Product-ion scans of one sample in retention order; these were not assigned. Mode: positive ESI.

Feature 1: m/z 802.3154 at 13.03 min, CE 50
[110.071 999]
[139.062 388]

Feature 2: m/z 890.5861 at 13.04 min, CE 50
[467.185 954]
[767.438 999]

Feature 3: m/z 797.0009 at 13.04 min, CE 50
[416.216 673]
[713.213 792]
[795.224 999]

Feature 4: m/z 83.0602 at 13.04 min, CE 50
[42.034 999]
[83.060 250]

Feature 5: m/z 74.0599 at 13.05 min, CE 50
[46.065 999]
[74.060 77]

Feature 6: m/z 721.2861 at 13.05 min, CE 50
[84.081 933]
[86.097 999]
[110.071 851]
[112.947 648]
[243.029 631]
[322.784 724]
[434.859 653]
[660.758 667]

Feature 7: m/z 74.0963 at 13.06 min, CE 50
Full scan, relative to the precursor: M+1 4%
[46.065 106]
[74.096 999]

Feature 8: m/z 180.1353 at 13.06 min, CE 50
[46.034 119]
[53.064 127]
[61.059 453]
[73.075 999]
[74.078 648]
[118.006 136]
[120.084 170]
[125.938 129]
[180.135 262]

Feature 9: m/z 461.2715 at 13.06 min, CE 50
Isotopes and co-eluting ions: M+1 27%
[56.528 781]
[74.060 975]
[84.081 999]
[110.360 839]
[289.550 728]

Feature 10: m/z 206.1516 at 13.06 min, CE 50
[52.910 388]
[56.240 392]
[58.065 611]
[69.532 411]
[72.763 402]
[81.778 413]
[89.325 373]
[206.151 999]

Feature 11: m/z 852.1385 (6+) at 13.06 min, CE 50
[357.996 635]
[386.689 632]
[395.098 695]
[414.717 799]
[418.817 797]
[420.108 678]
[487.295 637]
[557.453 641]
[575.494 780]
[648.292 739]
[698.600 648]
[769.845 675]
[813.387 698]
[881.107 852]
[942.586 669]
[986.036 658]
[1054.602 649]
[1213.450 830]
[1462.542 930]
[1612.246 778]
[1799.505 662]
[1992.924 786]
[2339.374 744]
[2348.896 731]
[2587.278 941]
[2588.954 756]
[2954.560 752]
[2964.850 844]
[3110.926 729]
[3320.744 943]
[3857.521 855]
[4202.907 916]
[4212.722 722]
[4421.371 859]
[4708.336 999]
[4991.251 924]

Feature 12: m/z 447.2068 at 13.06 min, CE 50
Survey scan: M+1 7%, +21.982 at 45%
[55.686 477]
[72.567 431]
[133.646 386]
[158.426 541]
[175.119 999]
[421.632 491]

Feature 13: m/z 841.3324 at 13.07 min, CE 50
[553.312 999]

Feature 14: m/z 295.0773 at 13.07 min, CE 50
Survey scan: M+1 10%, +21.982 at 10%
[62.895 830]
[67.437 991]
[137.165 971]
[252.906 999]

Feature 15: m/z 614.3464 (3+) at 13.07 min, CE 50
[190.377 937]
[209.847 884]
[575.577 900]
[1313.506 970]
[1563.380 999]

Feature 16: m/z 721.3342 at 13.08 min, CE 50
[84.081 686]
[86.096 761]
[99.086 604]
[110.071 999]
[187.144 677]

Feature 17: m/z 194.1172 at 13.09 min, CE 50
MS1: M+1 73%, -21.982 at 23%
[58.065 394]
[107.049 293]
[107.895 61]
[135.044 999]
[194.118 504]

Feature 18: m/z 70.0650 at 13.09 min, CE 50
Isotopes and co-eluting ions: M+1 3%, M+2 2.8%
[56.731 18]
[70.065 999]

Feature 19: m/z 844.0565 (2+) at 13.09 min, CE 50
[357.485 867]
[542.961 787]
[543.111 797]
[1037.130 986]
[1065.084 958]
[1300.410 884]
[1684.502 999]

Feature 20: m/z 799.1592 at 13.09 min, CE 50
[84.081 413]
[110.071 999]
[116.837 258]
[133.012 232]

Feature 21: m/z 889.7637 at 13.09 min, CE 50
[110.071 999]
[713.058 391]

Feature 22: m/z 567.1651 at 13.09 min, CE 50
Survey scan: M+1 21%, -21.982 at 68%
[63.342 999]
[78.180 915]
[80.265 836]
[86.951 834]
[95.417 776]
[539.973 921]

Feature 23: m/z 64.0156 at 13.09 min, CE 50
[41.276 901]
[52.208 999]
[59.646 834]

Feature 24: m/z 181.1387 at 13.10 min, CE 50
[61.059 342]
[74.078 999]
[75.062 15]
[76.094 39]
[117.104 33]
[121.087 202]
[135.114 105]
[164.113 53]
[181.139 217]

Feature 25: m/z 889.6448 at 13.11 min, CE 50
[110.071 999]
[549.222 447]
[671.342 516]
[671.485 549]
[793.181 478]

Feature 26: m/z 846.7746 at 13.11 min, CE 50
[110.071 999]
[120.081 347]
[129.103 374]
[213.160 159]
[311.182 154]
[357.688 152]
[838.271 153]

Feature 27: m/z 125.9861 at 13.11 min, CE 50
[44.163 352]
[49.162 328]
[69.480 354]
[77.029 353]
[82.640 328]
[108.045 999]

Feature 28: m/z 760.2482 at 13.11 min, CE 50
[118.719 781]
[180.684 761]
[185.750 801]
[192.134 868]
[228.425 961]
[629.266 999]

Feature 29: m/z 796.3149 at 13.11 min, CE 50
[84.081 973]
[86.096 955]
[94.926 550]
[110.071 999]
[175.044 579]
[330.322 699]
[351.260 632]
[471.568 542]

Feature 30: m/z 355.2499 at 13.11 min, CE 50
[273.612 999]
[291.094 995]
[310.170 920]

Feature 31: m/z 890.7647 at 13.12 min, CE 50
[417.213 759]
[586.340 930]
[586.589 999]
[654.361 843]

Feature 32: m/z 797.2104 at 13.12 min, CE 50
[428.421 832]
[446.537 999]
[484.333 818]
[488.516 993]
[561.662 896]

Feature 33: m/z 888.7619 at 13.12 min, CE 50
[131.530 999]
[181.847 899]
[406.885 887]
[786.979 978]

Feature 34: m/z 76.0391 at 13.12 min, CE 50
[41.640 459]
[45.196 533]
[71.133 492]
[73.817 553]
[76.039 999]

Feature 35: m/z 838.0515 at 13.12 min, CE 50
[89.713 927]
[121.410 990]
[162.127 845]
[185.713 999]
[219.344 920]
[318.149 877]

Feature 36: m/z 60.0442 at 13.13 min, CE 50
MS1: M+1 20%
[42.034 26]
[43.018 362]
[57.338 10]
[60.044 999]

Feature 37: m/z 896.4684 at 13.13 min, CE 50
[527.778 910]
[702.224 999]
[891.896 870]

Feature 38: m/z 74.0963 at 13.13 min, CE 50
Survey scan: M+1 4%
[46.065 108]
[74.096 999]

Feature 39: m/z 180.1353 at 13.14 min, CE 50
[61.059 362]
[73.075 999]
[74.079 930]
[74.911 325]
[180.135 521]

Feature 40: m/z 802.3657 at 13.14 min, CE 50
[84.081 849]
[230.036 891]
[330.828 999]
[567.754 899]

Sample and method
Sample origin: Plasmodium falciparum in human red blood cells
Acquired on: Thermo Orbitrap Exploris 240
Strain: PfD7-GFP
Time: 8 h
Health: infected
Material: red blood cells
Treatment: vehicle (DMSO)
Run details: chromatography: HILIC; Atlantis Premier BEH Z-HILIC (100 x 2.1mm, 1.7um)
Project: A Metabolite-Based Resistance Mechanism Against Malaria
